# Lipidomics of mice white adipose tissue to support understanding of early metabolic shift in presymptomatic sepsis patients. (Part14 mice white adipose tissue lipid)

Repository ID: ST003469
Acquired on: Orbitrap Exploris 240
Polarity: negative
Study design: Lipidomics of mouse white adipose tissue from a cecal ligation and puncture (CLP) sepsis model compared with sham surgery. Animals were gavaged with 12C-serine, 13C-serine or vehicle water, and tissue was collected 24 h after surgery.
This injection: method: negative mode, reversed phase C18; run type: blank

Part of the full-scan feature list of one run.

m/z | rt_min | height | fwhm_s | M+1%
714.054 | 4.47 | 5.0e5 | 5 | 45
953.122 | 4.47 | 4.3e5 | 5 | 82
792.070 | 4.47 | 2.9e5 | 6 | 46
778.967 | 4.47 | 1.6e5 | 6 | -
751.968 | 4.47 | 1.6e5 | 6 | -
783.043 | 4.47 | 1.6e5 | 6 | -
801.046 | 4.47 | 1.5e5 | 5 | -
803.048 | 4.47 | 1.0e5 | 5 | -
695.130 | 4.48 | 6.2e5 | 5 | 56
704.025 | 4.48 | 5.7e5 | 5 | 52
708.021 | 4.48 | 2.6e5 | 4 | 39
693.996 | 4.48 | 1.5e5 | 4 | 50
724.084 | 4.48 | 1.2e5 | 5 | -
867.052 | 4.48 | 1.2e5 | 5 | -
346.177 | 4.51 | 2.8e5 | 4 | 22
255.822 | 4.52 | 1.5e5 | 14 | -
215.868 | 4.55 | 4.3e5 | 14 | -
229.921 | 4.55 | 2.4e5 | 15 | -
209.834 | 4.55 | 1.9e5 | 15 | -
239.949 | 4.55 | 1.9e5 | 15 | -
734.018 | 4.55 | 1.8e5 | 9 | 67
231.917 | 4.55 | 1.6e5 | 17 | -
789.144 | 4.56 | 2.2e5 | 5 | 69
352.853 | 4.56 | 1.4e5 | 5 | -
754.076 | 4.56 | 1.2e5 | 9 | -
519.103 | 4.57 | 2.2e5 | 8 | 39
736.016 | 4.60 | 1.9e5 | 9 | 62
303.939 | 4.61 | 1.6e5 | 15 | -
744.047 | 4.62 | 3.1e5 | 8 | 63
725.121 | 4.62 | 2.1e5 | 8 | 60
669.120 | 4.62 | 1.7e5 | 7 | 62
848.058 | 4.63 | 6.1e5 | 7 | 76
858.087 | 4.63 | 4.9e5 | 7 | 70
829.134 | 4.63 | 2.7e5 | 7 | 73
207.837 | 4.64 | 5.3e5 | 16 | -
205.840 | 4.64 | 5.2e5 | 15 | -
221.842 | 4.64 | 4.1e5 | 16 | -
263.889 | 4.64 | 1.1e5 | 16 | -
261.892 | 4.65 | 1.8e5 | 15 | -
706.023 | 4.70 | 4.1e5 | 3 | 43
